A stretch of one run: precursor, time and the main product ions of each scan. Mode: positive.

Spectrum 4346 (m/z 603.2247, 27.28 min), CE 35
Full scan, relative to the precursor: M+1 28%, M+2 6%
large (20-100%): [590.988, 585.154, 336.984, 441.650, 538.430, 541.138, 469.158, 471.115, 239.001, 289.226, 306.847, 529.322, 365.041, 487.140, 594.478, 573.102, 586.471, 233.147]

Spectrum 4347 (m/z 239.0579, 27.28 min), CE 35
large (20-100%): [221.034]
small (0-20%): [101.009, 132.920]

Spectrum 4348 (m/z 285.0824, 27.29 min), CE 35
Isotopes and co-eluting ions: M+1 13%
large (20-100%): [152.975]
small (0-20%): [267.143, 241.255]

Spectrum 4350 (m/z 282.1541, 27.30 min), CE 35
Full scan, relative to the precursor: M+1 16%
large (20-100%): [264.192, 199.854, 266.888, 254.263, 236.009, 263.114, 219.082, 102.903, 144.068, 223.136, 228.924]
small (0-20%): [193.157, 159.932, 206.957, 273.202, 222.115, 217.941, 167.145]

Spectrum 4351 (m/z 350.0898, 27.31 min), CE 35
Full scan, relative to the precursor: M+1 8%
large (20-100%): [187.993]
small (0-20%): [169.983]

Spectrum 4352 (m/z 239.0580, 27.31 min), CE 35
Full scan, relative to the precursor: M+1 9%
large (20-100%): [220.965]
small (0-20%): [101.007, 132.999]

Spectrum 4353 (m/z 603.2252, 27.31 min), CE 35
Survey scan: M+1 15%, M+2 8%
large (20-100%): [365.255, 585.366, 491.194, 323.119, 468.866, 584.196, 539.210, 452.246, 567.356, 438.664, 467.223, 277.987, 496.761, 363.123, 379.013, 519.858, 307.304, 513.987]

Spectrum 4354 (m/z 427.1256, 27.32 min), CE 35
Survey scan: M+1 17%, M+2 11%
large (20-100%): [409.291, 214.157, 213.146, 265.110, 247.070, 215.179, 294.086, 312.209, 365.109, 411.791, 273.292]
small (0-20%): [403.847, 383.223, 311.320, 398.670, 281.036, 420.699, 260.824]

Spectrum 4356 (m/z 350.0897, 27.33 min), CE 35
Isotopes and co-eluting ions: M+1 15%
large (20-100%): [187.969]
small (0-20%): [169.945]

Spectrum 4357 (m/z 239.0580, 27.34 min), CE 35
large (20-100%): [221.014]
small (0-20%): [101.009, 132.991]

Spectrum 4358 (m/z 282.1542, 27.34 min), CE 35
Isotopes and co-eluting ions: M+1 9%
large (20-100%): [264.245, 235.963, 199.888, 254.204, 263.220, 266.108, 265.208, 251.061]
small (0-20%): [210.033, 167.992, 267.118, 260.195, 208.086, 223.250, 273.284, 128.122, 245.242, 240.303]

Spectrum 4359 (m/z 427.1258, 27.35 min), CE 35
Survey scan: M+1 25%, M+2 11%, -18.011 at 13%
large (20-100%): [213.995, 213.075, 265.180, 409.203, 408.180]
small (0-20%): [246.970, 392.289, 311.362, 339.265, 380.977, 312.175, 348.890, 324.911, 366.187, 365.399, 306.851, 410.033, 248.965]

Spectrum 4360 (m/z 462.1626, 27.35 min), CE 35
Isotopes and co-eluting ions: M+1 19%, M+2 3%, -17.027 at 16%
large (20-100%): [445.307, 426.842, 348.279, 360.054, 301.285, 287.115, 195.178, 417.134, 334.121, 209.025, 343.234, 331.201, 193.127, 208.037]
small (0-20%): [425.665, 316.148, 449.669, 191.111]

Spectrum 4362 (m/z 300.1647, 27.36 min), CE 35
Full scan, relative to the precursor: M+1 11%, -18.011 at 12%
large (20-100%): [120.907]
small (0-20%): [103.029]

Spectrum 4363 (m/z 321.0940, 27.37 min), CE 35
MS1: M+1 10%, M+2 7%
large (20-100%): [236.231, 158.029, 162.857]
small (0-20%): [303.273, 311.962, 219.184, 274.994, 190.933, 304.146, 191.937, 284.974, 199.896, 201.010, 126.933, 232.010, 217.180, 159.098, 172.992]

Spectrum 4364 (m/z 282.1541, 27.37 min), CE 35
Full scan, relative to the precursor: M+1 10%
large (20-100%): [264.076, 199.919, 235.997]
small (0-20%): [240.997, 84.985, 220.883, 273.874, 222.131, 254.192, 232.120, 273.229, 119.977, 267.048, 152.035, 266.076, 249.939, 217.931, 162.943]

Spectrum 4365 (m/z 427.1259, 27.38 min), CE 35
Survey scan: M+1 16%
large (20-100%): [408.939, 214.184, 213.148, 215.143, 247.089, 265.222, 311.164, 321.017, 417.674, 295.142, 304.246]
small (0-20%): [362.300, 269.166, 310.217, 327.075, 381.151, 264.320, 294.029]

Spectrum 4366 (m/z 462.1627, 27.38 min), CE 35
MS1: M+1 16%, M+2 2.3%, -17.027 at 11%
large (20-100%): [445.033, 427.235, 427.977, 209.140, 331.231, 347.977, 301.139, 192.917, 334.075, 403.406, 417.066, 287.242]
small (0-20%): [360.062, 387.264, 445.970, 251.938, 261.199, 193.933]

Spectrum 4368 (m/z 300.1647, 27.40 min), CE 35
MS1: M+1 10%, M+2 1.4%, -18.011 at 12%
large (20-100%): [120.917, 282.804]
small (0-20%): [281.921, 103.043]

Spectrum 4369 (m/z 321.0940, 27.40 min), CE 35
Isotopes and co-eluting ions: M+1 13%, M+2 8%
large (20-100%): [236.097, 303.251]
small (0-20%): [157.951, 162.866, 159.059, 215.178, 262.042, 141.094]

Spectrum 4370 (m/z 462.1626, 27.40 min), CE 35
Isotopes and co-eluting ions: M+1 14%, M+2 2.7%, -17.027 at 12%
large (20-100%): [445.182, 427.736, 427.073, 334.194, 417.148, 360.054, 287.028, 195.088, 207.955, 209.040, 446.208, 419.886]
small (0-20%): [409.848, 444.171, 252.182, 266.184, 167.120, 193.962]

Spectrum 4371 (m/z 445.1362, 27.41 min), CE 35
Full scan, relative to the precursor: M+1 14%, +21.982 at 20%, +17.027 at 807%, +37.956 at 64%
large (20-100%): [312.253, 283.075, 427.099, 407.932]
small (0-20%): [307.205, 330.129, 281.940, 370.219, 345.340, 433.169, 335.284, 281.005, 311.179, 437.042, 399.184, 390.756, 415.409, 299.041]

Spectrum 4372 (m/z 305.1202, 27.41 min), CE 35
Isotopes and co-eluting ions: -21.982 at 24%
large (20-100%): [143.077]
small (0-20%): [185.045, 287.219, 215.154, 215.977, 129.013]

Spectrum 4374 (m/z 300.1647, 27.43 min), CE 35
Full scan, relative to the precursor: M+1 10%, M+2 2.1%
large (20-100%): [120.981]
small (0-20%): [281.716, 102.999]

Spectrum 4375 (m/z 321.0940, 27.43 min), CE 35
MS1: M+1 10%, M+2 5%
large (20-100%): [236.123]
small (0-20%): [303.257, 158.196, 302.351, 162.856]

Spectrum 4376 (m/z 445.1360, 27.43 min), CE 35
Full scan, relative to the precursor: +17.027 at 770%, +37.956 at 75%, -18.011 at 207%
large (20-100%): [312.141, 426.908, 283.120, 345.054, 436.219, 399.043, 330.252, 282.037, 413.831, 438.758, 298.141, 427.519, 284.258]
small (0-20%): [233.042, 341.205, 362.978, 407.674, 326.832]

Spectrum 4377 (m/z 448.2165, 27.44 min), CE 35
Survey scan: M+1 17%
large (20-100%): [166.003]
small (0-20%): [319.117, 286.098, 430.382, 263.271, 301.119]

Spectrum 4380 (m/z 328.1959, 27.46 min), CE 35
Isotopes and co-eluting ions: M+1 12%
large (20-100%): [120.963]
small (0-20%): [148.945, 102.929, 310.238, 311.056, 309.302, 292.188, 292.956, 165.997]

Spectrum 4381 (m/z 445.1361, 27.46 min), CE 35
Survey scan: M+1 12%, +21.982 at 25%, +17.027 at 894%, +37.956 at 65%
large (20-100%): [312.167, 438.752, 314.147, 426.744, 283.221, 364.014, 394.848, 362.300, 357.069, 313.348, 280.875]
small (0-20%): [427.484, 334.076, 257.919, 343.078, 370.218, 299.330, 276.088]

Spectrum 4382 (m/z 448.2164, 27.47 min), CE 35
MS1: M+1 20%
large (20-100%): [166.003]
small (0-20%): [430.173, 319.102, 286.014, 262.955]

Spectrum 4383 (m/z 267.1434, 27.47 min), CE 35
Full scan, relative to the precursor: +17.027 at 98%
large (20-100%): [249.150, 220.946]
small (0-20%): [251.005, 250.113, 239.139, 205.165, 234.148, 207.115, 179.090, 230.871, 98.928, 132.940, 163.809, 225.108, 252.083, 265.253, 222.124, 235.210]

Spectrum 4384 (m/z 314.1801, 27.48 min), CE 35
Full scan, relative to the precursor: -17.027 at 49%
large (20-100%): [120.962, 296.225, 152.056, 296.987]
small (0-20%): [134.951, 286.332, 103.062, 304.903, 282.910, 198.989, 269.853, 305.949, 217.205, 272.115, 252.126, 135.930, 229.169, 268.302]

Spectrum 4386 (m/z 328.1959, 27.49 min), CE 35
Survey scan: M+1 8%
large (20-100%): [120.922]
small (0-20%): [310.150, 103.001, 148.832, 311.078, 282.176]

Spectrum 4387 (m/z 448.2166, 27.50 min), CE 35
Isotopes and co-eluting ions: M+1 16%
large (20-100%): [166.007]
small (0-20%): [319.037, 430.301, 286.110, 263.208]

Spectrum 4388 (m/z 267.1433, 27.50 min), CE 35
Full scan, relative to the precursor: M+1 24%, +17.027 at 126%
large (20-100%): [249.121, 251.011, 206.947, 223.117, 239.127]
small (0-20%): [252.053, 258.055, 231.077, 221.083, 109.115, 164.808, 196.053, 189.057, 167.059, 104.979, 203.056, 192.823, 123.094]

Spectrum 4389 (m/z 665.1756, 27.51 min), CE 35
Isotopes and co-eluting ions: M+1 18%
large (20-100%): [238.978, 484.851, 221.065, 653.216, 647.338, 605.319, 508.182, 585.156, 489.444]
small (0-20%): [460.252, 522.547, 204.095, 326.979, 451.200, 465.111, 561.247, 499.123, 325.182]

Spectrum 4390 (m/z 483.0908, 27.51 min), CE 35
large (20-100%): [307.088, 354.013]
small (0-20%): [251.056, 465.034, 336.139, 337.117, 233.143, 446.984]

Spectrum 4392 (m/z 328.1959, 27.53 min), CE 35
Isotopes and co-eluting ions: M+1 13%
large (20-100%): [121.002]
small (0-20%): [310.250, 282.260, 102.901, 293.042, 165.977]

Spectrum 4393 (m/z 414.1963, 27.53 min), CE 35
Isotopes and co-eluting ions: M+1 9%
large (20-100%): [132.144, 396.221, 136.067, 199.016, 396.842, 252.235, 264.845, 293.156, 377.816, 295.041, 327.083, 294.257, 228.972, 368.128, 282.988, 370.405]
small (0-20%): [234.002, 379.234]

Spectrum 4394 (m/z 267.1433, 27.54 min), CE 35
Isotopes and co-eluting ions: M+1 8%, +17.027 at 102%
large (20-100%): [249.124, 250.990, 239.113]
small (0-20%): [221.109, 193.023, 250.230, 205.977, 132.848, 123.074, 225.097, 162.866, 110.865, 97.982, 223.029, 203.067, 97.059, 153.868, 168.933]

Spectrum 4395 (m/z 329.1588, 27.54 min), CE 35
large (20-100%): [311.169, 121.020, 252.994, 271.196, 312.153, 250.876, 215.116, 121.993]
small (0-20%): [285.093, 176.918, 293.172, 210.126, 283.152, 187.203, 175.136, 98.959, 269.119, 169.198]

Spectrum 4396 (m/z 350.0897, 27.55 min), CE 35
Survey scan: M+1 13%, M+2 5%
large (20-100%): [188.957, 188.006]
small (0-20%): [171.050, 170.051, 333.064, 305.109]

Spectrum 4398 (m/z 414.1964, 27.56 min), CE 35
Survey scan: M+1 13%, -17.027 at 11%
large (20-100%): [136.018, 396.257, 199.085, 397.113, 131.968, 216.906, 252.153, 264.851]
small (0-20%): [234.062, 294.941, 247.058, 228.799, 394.091, 301.075, 370.124, 352.310, 327.328, 404.984]

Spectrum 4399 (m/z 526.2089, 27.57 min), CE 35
large (20-100%): [353.196, 508.263, 364.122, 397.153, 426.028, 347.307, 438.046, 343.870, 351.968]
small (0-20%): [198.912, 451.279, 490.130, 504.257, 187.982, 181.031, 336.260, 392.433, 269.077]

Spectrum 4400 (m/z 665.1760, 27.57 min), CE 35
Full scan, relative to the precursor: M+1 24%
large (20-100%): [462.452, 220.945, 327.077, 475.714, 435.079, 239.223, 484.058, 525.622, 289.071, 411.907]
small (0-20%): [533.126, 203.889, 465.306, 647.222, 368.977, 485.204, 364.853, 488.486]

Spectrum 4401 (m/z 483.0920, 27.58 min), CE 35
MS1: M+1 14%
large (20-100%): [307.117, 354.143]
small (0-20%): [251.041, 465.123, 233.170, 335.956]

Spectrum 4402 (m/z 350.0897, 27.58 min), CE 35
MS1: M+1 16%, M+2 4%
large (20-100%): [189.000, 187.981]
small (0-20%): [171.023, 169.999, 333.209, 305.242]

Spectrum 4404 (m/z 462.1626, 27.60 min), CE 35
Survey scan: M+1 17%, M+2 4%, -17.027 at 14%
large (20-100%): [426.277, 426.906, 193.069, 207.106, 444.099]
small (0-20%): [444.812, 191.029, 425.407, 250.775, 165.994, 330.099, 281.179, 418.338, 209.023, 346.073, 443.369, 329.296, 424.349]

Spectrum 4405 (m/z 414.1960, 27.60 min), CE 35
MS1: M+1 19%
large (20-100%): [199.021, 136.069, 252.156, 216.995, 132.081, 228.978, 377.954, 264.936, 294.839]
small (0-20%): [327.158, 367.697, 321.312, 291.102, 286.290, 247.147, 150.948, 378.951, 152.888]

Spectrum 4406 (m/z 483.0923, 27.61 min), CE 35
large (20-100%): [307.138, 354.123]
small (0-20%): [251.104, 465.227, 336.038]

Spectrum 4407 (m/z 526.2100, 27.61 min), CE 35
large (20-100%): [508.126, 353.124, 482.354, 364.161, 351.935, 187.130]
small (0-20%): [381.146, 202.184, 397.207, 517.279, 345.988, 448.329, 439.113, 446.858, 419.194, 395.428, 467.148, 323.889]

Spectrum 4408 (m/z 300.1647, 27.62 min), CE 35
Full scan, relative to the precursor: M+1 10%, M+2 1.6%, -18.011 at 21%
large (20-100%): [120.970, 121.939, 283.294, 284.052]
small (0-20%): [138.948, 104.030, 268.832, 229.205, 254.989, 269.793, 294.732, 201.896, 103.013, 137.966, 168.900, 217.203, 258.246, 239.232]

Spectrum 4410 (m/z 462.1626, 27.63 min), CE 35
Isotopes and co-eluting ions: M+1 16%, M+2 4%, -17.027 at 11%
large (20-100%): [426.089, 426.824, 444.207, 192.961, 250.767, 207.030, 209.074]
small (0-20%): [408.741, 166.087, 416.229, 246.987, 418.160, 191.114, 403.071, 299.781, 172.874, 346.152, 281.299]

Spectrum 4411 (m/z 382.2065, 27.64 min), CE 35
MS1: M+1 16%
large (20-100%): [253.070, 364.091, 292.887, 166.948, 220.111]
small (0-20%): [251.137, 149.072, 346.370, 236.197, 294.126, 218.069, 310.948, 213.096, 214.132, 365.236, 307.240, 131.055, 267.267]

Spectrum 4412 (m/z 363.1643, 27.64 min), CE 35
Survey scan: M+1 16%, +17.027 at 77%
large (20-100%): [345.124, 319.127, 316.984, 201.171, 327.292, 287.766]
small (0-20%): [321.176, 298.747, 354.158, 292.271, 270.894, 336.247, 328.303, 182.902, 347.256, 304.322, 302.244, 206.983]

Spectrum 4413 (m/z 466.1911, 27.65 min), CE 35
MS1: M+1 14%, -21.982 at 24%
large (20-100%): [291.068, 337.060, 305.069, 319.173, 448.232, 391.264, 303.952]
small (0-20%): [449.379, 267.908, 286.686, 269.055, 430.213, 404.322, 301.070, 160.934, 447.482, 347.767, 143.984]

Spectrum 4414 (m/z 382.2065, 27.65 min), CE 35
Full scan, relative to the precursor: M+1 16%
large (20-100%): [251.147, 365.247, 337.159, 293.818, 254.139, 221.258, 374.187, 295.160]
small (0-20%): [291.247, 308.264, 202.834, 236.105, 366.277, 281.132, 356.243, 258.263, 253.040, 287.232]

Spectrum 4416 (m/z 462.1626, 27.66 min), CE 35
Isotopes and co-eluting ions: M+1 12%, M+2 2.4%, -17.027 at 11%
large (20-100%): [426.410, 444.447]
small (0-20%): [193.016, 443.652, 206.881, 418.106, 250.771, 166.167, 408.678, 425.363, 341.102, 208.134, 442.433, 264.893, 281.139, 300.202, 190.909, 346.068]

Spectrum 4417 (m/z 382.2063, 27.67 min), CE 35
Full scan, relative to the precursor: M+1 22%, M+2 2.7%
large (20-100%): [293.006, 253.069, 364.003, 166.885, 236.003, 328.199]
small (0-20%): [149.034, 364.846, 310.378, 329.023, 220.080, 251.066, 307.076, 213.089, 346.929, 346.314, 292.230, 131.049]

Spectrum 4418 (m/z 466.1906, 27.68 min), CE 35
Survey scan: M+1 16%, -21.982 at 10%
large (20-100%): [304.893, 337.098, 291.164, 448.221, 318.992, 391.163, 430.403]
small (0-20%): [449.097, 457.002, 420.016, 240.878, 226.249, 286.135, 412.499, 407.247, 324.221, 268.063, 287.149]

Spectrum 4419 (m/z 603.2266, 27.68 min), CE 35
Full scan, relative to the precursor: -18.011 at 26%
large (20-100%): [452.024, 492.137, 340.972]
small (0-20%): [323.058, 248.187, 585.494, 327.115, 557.497, 365.166, 422.843, 427.037, 345.196]

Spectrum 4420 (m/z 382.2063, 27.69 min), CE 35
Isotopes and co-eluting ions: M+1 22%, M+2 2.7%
large (20-100%): [251.131, 365.249, 295.123, 293.895, 253.179, 302.051]
small (0-20%): [221.134, 242.199, 203.023, 337.001, 237.116, 254.098, 373.993, 366.230, 290.950, 167.204, 263.116, 329.686]

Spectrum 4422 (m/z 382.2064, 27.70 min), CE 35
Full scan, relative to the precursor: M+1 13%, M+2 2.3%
large (20-100%): [292.956, 253.079, 364.232, 166.996, 149.055, 328.345, 328.990, 233.985]
small (0-20%): [235.980, 220.217, 310.937, 346.114, 213.032, 137.134, 252.007, 251.310, 130.964, 347.064]

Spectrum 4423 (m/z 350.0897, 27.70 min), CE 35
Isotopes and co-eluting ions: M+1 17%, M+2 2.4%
large (20-100%): [188.006]
small (0-20%): [170.033]

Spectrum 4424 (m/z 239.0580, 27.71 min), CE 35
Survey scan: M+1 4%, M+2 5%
large (20-100%): [221.050]
small (0-20%): [132.983, 100.993]

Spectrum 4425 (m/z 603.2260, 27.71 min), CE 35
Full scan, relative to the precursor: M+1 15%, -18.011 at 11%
large (20-100%): [451.941, 492.076]
small (0-20%): [322.887, 340.850, 585.080, 582.859, 585.754, 257.994, 226.062, 452.542, 559.309, 541.330, 238.980, 434.948, 513.163, 568.254, 423.106, 271.216]

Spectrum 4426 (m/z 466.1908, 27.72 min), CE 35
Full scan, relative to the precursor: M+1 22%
large (20-100%): [448.074, 291.115, 305.179, 336.822, 318.972, 457.134, 391.200, 405.393, 430.652, 183.089, 286.034, 311.318, 251.096, 317.329]
small (0-20%): [304.046, 269.031, 408.278, 422.286]

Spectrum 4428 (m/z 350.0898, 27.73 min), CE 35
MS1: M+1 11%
large (20-100%): [187.980]
small (0-20%): [169.981]

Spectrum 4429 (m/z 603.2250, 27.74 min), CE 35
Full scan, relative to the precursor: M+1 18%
large (20-100%): [452.018]
small (0-20%): [492.092, 340.831, 322.994, 585.619, 336.660, 422.947, 248.100, 584.991, 239.161, 324.350, 559.627, 172.140, 226.261, 419.286, 310.203, 347.368, 440.533]

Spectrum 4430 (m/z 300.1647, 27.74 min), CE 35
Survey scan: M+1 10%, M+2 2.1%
large (20-100%): [283.126, 122.035, 121.093, 292.162, 284.020, 231.182, 254.966]
small (0-20%): [201.873, 165.054, 269.223, 184.232, 152.044, 169.103, 215.133, 258.271, 245.108, 225.227, 210.957]

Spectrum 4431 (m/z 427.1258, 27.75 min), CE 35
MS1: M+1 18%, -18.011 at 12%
large (20-100%): [214.110, 213.065, 330.281, 409.271, 196.975, 338.301, 312.337, 293.907, 215.163, 195.055, 418.108]
small (0-20%): [298.030, 411.098, 265.275, 339.134, 391.104, 297.207, 234.215]

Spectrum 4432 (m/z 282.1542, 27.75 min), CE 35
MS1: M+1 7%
large (20-100%): [264.060, 236.015, 136.015, 265.884]
small (0-20%): [199.831, 245.238, 268.022, 246.056, 201.076, 266.960, 186.025, 210.218, 252.065, 264.711, 177.088, 130.037, 174.083, 151.004]

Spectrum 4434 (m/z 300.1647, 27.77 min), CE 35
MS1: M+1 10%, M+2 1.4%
large (20-100%): [120.992]
small (0-20%): [103.018]

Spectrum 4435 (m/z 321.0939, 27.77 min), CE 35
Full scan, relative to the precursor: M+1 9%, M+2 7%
large (20-100%): [236.069, 302.954, 302.192]
small (0-20%): [262.165, 147.013, 255.277, 177.186, 188.234, 144.950, 246.233, 155.864, 260.295, 243.021, 122.831, 149.034, 259.247, 273.955, 308.092]

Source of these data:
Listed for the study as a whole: Petroselinum crispum, blank sample
Mass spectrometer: LTQ-FT (Thermo Fisher Scientific)
Sample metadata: treatment: greenhouse grown; organism: Petroselinum crispum; cultivar: Paramount; tissue: shoot
Study: LC-MS analysis of parsley
